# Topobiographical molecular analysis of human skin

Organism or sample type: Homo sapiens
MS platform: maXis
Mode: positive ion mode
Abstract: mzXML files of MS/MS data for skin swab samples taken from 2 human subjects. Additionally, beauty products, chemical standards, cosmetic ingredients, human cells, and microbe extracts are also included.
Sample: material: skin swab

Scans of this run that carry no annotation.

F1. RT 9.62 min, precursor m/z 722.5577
# vs (> 50 %)
722.5497
# m (4–15 %)
115.1119, 173.1516, 174.1504, 175.1383, 177.0855, 231.2001, 233.1761, 338.3413, 352.8287, 397.1815, 412.8131, 429.2903, 496.3816, 509.0278, 539.3080, 544.0649, 556.7940, 576.6865, 580.9435, 635.1221, 655.9993, 679.2231, 714.0467, 714.5460, 715.0355, 719.0457, 720.5208

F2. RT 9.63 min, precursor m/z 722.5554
# vs (> 50 %)
722.5538
# m (4–15 %)
115.1102, 116.1142, 173.1522, 174.1559, 677.4778, 705.5039, 714.0393, 717.0341
# w (≤ 4 %)
115.0776, 159.1427, 177.1360, 233.1735, 243.1834, 279.9820, 298.7291, 330.2397, 415.3301, 467.8443, 485.3571, 621.4041, 707.8735, 714.5362, 715.0402, 719.1694, 720.5432, 720.6898, 720.9993

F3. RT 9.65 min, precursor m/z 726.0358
# vs (> 50 %)
722.5486, 723.0527, 723.5522
# s (15–50 %)
724.0545, 726.0276
# m (4–15 %)
115.1089, 117.0890, 173.1544, 231.1954, 714.0330, 714.5319
# w (≤ 4 %)
174.1535, 175.1293, 232.2005, 330.2393, 427.3035, 429.2874, 444.3348, 463.3640, 557.2576, 679.4615, 715.0455, 716.5101, 719.0071, 722.4644

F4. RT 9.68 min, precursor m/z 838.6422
# vs (> 50 %)
838.6309
# s (15–50 %)
173.1524
# m (4–15 %)
115.1110, 117.0906, 141.1106, 216.9133, 232.1918, 235.2129, 247.1862, 261.2050, 270.2174, 271.1856, 271.9162, 292.2995, 307.2517, 369.2594, 422.8300, 487.3068, 543.3873, 727.5038, 727.9969, 818.9204, 828.9302, 830.1025, 834.6987, 835.9628, 836.2779, 836.6283

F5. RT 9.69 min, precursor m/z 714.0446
# vs (> 50 %)
714.0393
# s (15–50 %)
115.1099, 173.1513, 231.1910, 233.1752, 269.7186
# m (4–15 %)
101.0614, 232.1889, 241.2011, 243.1691, 251.1781, 270.2147, 289.2375, 298.7352, 300.9076, 301.2111, 310.2143, 336.7631, 356.7800, 357.2863, 365.7808, 366.1421, 378.2817, 388.2751, 388.8022, 405.3429, 414.8264, 647.9780

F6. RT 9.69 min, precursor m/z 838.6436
# vs (> 50 %)
838.6325
# s (15–50 %)
115.1094, 173.1519
# m (4–15 %)
117.0862, 175.1317, 226.9475, 231.1902, 233.1768, 289.2402, 341.1996, 350.2659, 389.2570, 429.2802, 487.3247, 532.8586, 568.4512, 605.4830, 659.4560, 708.5016, 727.5009, 744.7220, 749.3627, 773.6614, 805.0354, 830.1161, 835.8600, 836.2791, 836.6362

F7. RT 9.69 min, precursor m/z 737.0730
# vs (> 50 %)
737.0645
# s (15–50 %)
733.5284, 734.0166, 734.5314, 735.4977
# m (4–15 %)
115.1093, 117.0887, 133.0883, 145.1290, 173.1564, 231.1661, 284.8661, 301.2180, 322.7021, 337.1061, 380.2913, 391.3506, 433.0423, 478.1732, 532.8953, 569.8124, 715.0471, 728.5341, 732.9985, 733.3610, 734.6537, 734.9232, 734.9609

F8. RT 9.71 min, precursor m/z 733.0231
# vs (> 50 %)
115.1077, 728.5163, 733.0129
# s (15–50 %)
107.9643, 173.1520, 185.1169, 189.9275, 231.1717, 255.2341, 269.2543, 271.0876, 295.2303, 297.2766, 304.9874, 391.8069, 396.9317, 465.3481, 520.3713, 608.7652, 725.4945, 726.5552, 728.7970, 729.0171, 729.4949, 730.0127, 730.1824, 730.5229, 730.8702

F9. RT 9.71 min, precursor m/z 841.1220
# vs (> 50 %)
838.6359, 839.1332
# m (4–15 %)
107.9649, 115.1100, 117.1016, 155.0755, 173.1528, 174.1372, 185.1412, 192.9479, 214.1523, 231.1826, 233.1763, 235.1826, 291.2130, 328.7662, 330.2386, 385.2507, 389.2492, 405.3232, 407.3058, 440.8303, 830.4999, 830.9469, 838.3522, 838.7151, 838.9553, 839.2430

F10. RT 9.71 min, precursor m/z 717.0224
# vs (> 50 %)
173.1549, 714.0385, 714.5406
# s (15–50 %)
115.1110, 231.1952, 298.7377, 301.2185, 715.0434, 717.0195
# m (4–15 %)
117.0894, 174.1517, 175.1342, 233.1751, 243.1736, 269.7237, 270.2214, 272.1952, 289.2357, 301.7151, 308.2513, 327.7636, 347.2769, 359.2569, 359.7599, 366.1459, 386.3036, 708.8245, 715.1852

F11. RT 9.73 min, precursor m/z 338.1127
# vs (> 50 %)
338.1090
# s (15–50 %)
151.0956, 301.8776

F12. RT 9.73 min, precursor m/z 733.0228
# vs (> 50 %)
729.5057, 733.0150
# s (15–50 %)
142.1174, 728.5053, 729.0041, 730.0229, 730.5225
# m (4–15 %)
115.1088, 117.0866, 123.9525, 138.0957, 174.1528, 191.0197, 231.1904, 235.1735, 269.2497, 327.8276, 338.2242, 341.2769, 341.3320, 447.3455, 479.2174, 564.8452, 724.4991, 724.9808, 726.1376, 730.0700, 731.0588

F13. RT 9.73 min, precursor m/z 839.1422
# vs (> 50 %)
839.1367
# s (15–50 %)
115.1107, 117.0898, 173.1528, 175.1315, 233.1765, 727.5090
# m (4–15 %)
116.1098, 174.1470, 176.1396, 214.1495, 231.1928, 311.3325, 428.3018, 462.6760, 485.2468, 515.8732, 523.4011, 600.6692, 619.9122, 710.2653, 727.4736, 728.0137, 733.5929, 834.2862, 835.8029, 836.6108, 836.9346

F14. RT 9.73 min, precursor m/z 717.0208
# vs (> 50 %)
173.1526, 714.0432, 714.5412
# s (15–50 %)
115.1116, 174.1542, 175.1281, 231.1943, 233.1697, 269.7161, 272.1920, 289.2305, 298.7343, 327.7588, 330.2368, 347.2785, 356.7811, 406.3311, 715.0341, 717.0151
# m (4–15 %)
117.0264, 117.0897, 251.1799, 255.1664, 291.2059, 388.2791, 405.3155, 712.4972, 713.4890

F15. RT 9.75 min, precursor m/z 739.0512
# vs (> 50 %)
736.5651, 737.0681
# s (15–50 %)
735.4957, 736.4966, 739.0447
# m (4–15 %)
108.0870, 115.1073, 117.0910, 141.1097, 173.1511, 174.1689, 175.1276, 177.1131, 233.1597, 277.2075, 283.1711, 365.1427, 513.8842, 527.2932, 566.8604, 568.6795, 698.4781, 728.0557, 729.1630, 735.9958, 736.7957, 736.9651, 737.4938

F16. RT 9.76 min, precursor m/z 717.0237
# vs (> 50 %)
115.1112, 714.0422, 714.5405
# s (15–50 %)
173.1544, 214.1473, 231.1972, 233.1761, 269.7166, 298.7438, 301.2201, 327.7638, 463.3570, 715.0426, 717.0220
# m (4–15 %)
116.1102, 117.0907, 175.1314, 204.0597, 226.9543, 243.1729, 249.2031, 272.1976, 326.2560, 328.2652, 330.2379, 371.2399, 390.2948, 677.4698

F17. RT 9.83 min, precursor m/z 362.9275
# vs (> 50 %)
105.0317, 163.0730, 226.9473
# s (15–50 %)
108.9629, 145.0260, 158.9607, 164.0761, 315.1608, 336.9163

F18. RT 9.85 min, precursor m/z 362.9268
# vs (> 50 %)
105.0313, 158.9626, 163.0731, 164.0805
# s (15–50 %)
129.9852, 149.0569, 184.1335, 192.9369, 226.9510, 243.0959

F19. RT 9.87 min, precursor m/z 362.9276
# vs (> 50 %)
158.9605, 163.0744, 226.9464
# s (15–50 %)
105.0337, 360.8694
